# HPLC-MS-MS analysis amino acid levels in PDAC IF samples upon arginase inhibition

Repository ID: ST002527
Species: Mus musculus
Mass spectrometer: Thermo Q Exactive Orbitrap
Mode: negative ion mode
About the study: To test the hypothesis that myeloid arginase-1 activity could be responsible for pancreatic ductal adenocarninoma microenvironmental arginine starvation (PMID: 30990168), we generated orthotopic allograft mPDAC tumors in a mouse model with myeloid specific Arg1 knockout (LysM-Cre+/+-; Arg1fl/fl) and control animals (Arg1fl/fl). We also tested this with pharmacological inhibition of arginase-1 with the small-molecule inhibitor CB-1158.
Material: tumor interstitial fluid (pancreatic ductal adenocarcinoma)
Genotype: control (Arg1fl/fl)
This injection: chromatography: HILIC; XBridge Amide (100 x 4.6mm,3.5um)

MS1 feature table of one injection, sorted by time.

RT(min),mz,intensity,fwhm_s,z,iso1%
7.53,119.947,7.5e4,16,-,-
7.53,174.002,4.6e4,14,-,-
7.55,205.092,1.2e5,10,-,-
7.55,214.049,1.1e5,11,-,-
7.55,149.045,9.6e4,7,-,-
7.55,219.015,6.5e4,18,-,-
7.55,136.863,5.2e4,16,-,-
7.58,202.987,5.0e5,24,-,-
7.58,123.902,3.2e5,31,-,-
7.58,281.051,2.6e5,23,-,-
7.58,219.108,2.1e5,8,-,-
7.58,235.081,1.7e5,8,-,-
7.58,89.418,1.7e5,15,-,-
7.58,136.107,1.4e5,11,-,-
7.58,212.090,1.4e5,10,-,-
7.58,221.066,1.3e5,8,-,-
7.58,118.931,1.3e5,9,-,-
7.58,228.064,1.1e5,10,-,-
7.58,198.075,9.6e4,11,-,-
7.58,131.084,8.5e4,16,-,-
7.58,135.098,7.2e4,8,-,-
7.58,199.098,6.5e4,6,-,-
7.58,143.979,6.1e4,8,-,-
7.58,123.062,5.8e4,30,-,-
7.58,262.989,5.5e4,14,-,-
7.58,402.007,5.1e4,9,-,-
7.60,227.059,2.4e5,16,-,-
7.60,263.041,2.4e5,18,-,-
7.60,144.973,1.3e5,21,-,-
7.60,280.067,7.0e4,16,-,-
7.60,295.085,5.8e4,18,-,-
7.60,233.092,5.3e4,8,-,-
7.63,310.114,2.5e5,11,-,-
7.63,130.092,1.5e5,11,-,-
7.63,393.278,1.3e5,10,-,-
7.63,125.900,1.1e5,17,-,-
7.63,92.032,9.6e4,17,-,-
7.63,137.024,8.8e4,61,-,-
7.63,137.062,7.6e4,13,-,-
7.63,194.956,3.8e4,16,-,-
7.65,185.022,1.3e5,14,-,-
7.65,250.981,7.5e4,16,-,-
7.65,285.094,6.7e4,8,-,-
7.65,227.015,3.4e4,16,-,-
7.65,231.036,3.0e4,13,-,-
7.65,175.025,2.9e4,11,-,-
7.67,243.062,5.5e5,10,1,9
7.67,201.054,3.2e5,9,-,-
7.67,283.078,3.0e5,11,1,12
7.67,222.098,1.6e5,11,-,-
7.67,212.016,1.5e5,8,-,-
7.67,220.083,1.3e5,10,-,-
7.67,128.005,1.2e5,21,-,-
7.67,222.045,1.1e5,10,-,-
7.67,203.051,1.1e5,7,-,-
7.67,134.865,1.1e5,25,-,-
7.67,147.066,9.6e4,10,-,-
7.67,238.019,9.5e4,11,-,-
7.67,216.031,9.2e4,8,-,-
7.67,112.988,8.1e4,28,-,-
7.67,174.013,7.4e4,17,-,-
7.67,214.013,7.4e4,7,-,-
7.67,312.130,7.1e4,8,-,-
7.67,340.071,6.7e4,7,-,-
7.67,100.004,6.7e4,15,-,-
7.67,297.243,5.7e4,55,-,-
7.67,306.033,5.7e4,9,-,-
7.67,328.023,5.1e4,9,-,-
7.67,252.978,4.2e4,17,-,-
7.67,149.041,4.1e4,6,-,-
7.67,311.062,3.8e4,9,-,-
7.67,155.050,3.3e4,9,-,-
7.67,193.035,2.8e4,13,-,-
7.70,131.035,5.0e5,13,-,-
7.70,116.972,4.3e5,27,-,-
7.70,375.148,3.7e5,7,-,-
7.70,236.060,3.6e5,10,-,-
7.70,306.126,3.1e5,7,-,-
7.70,252.035,2.7e5,10,-,-
7.70,369.134,2.7e5,6,-,-
7.70,190.036,2.7e5,24,-,-
7.70,241.093,2.6e5,11,-,-
7.70,230.047,2.4e5,9,-,-
7.70,92.034,2.2e5,9,-,-
7.70,165.077,2.0e5,9,-,-
7.70,132.946,2.0e5,26,-,-
7.70,87.045,1.9e5,10,-,-
7.70,118.970,1.7e5,24,-,-
7.70,340.125,1.7e5,9,-,-
7.70,155.057,1.6e5,9,-,-
7.70,130.015,1.5e5,21,-,-
7.70,328.074,1.5e5,10,-,-
7.70,227.990,1.2e5,8,-,-
7.70,267.035,1.2e5,10,-,-
7.70,144.002,1.2e5,28,-,-
7.70,346.085,1.1e5,9,-,-
7.70,105.051,1.1e5,7,-,-
7.70,250.045,1.1e5,10,-,-
7.70,322.061,1.1e5,7,-,-
7.70,118.030,1.0e5,113,-,-
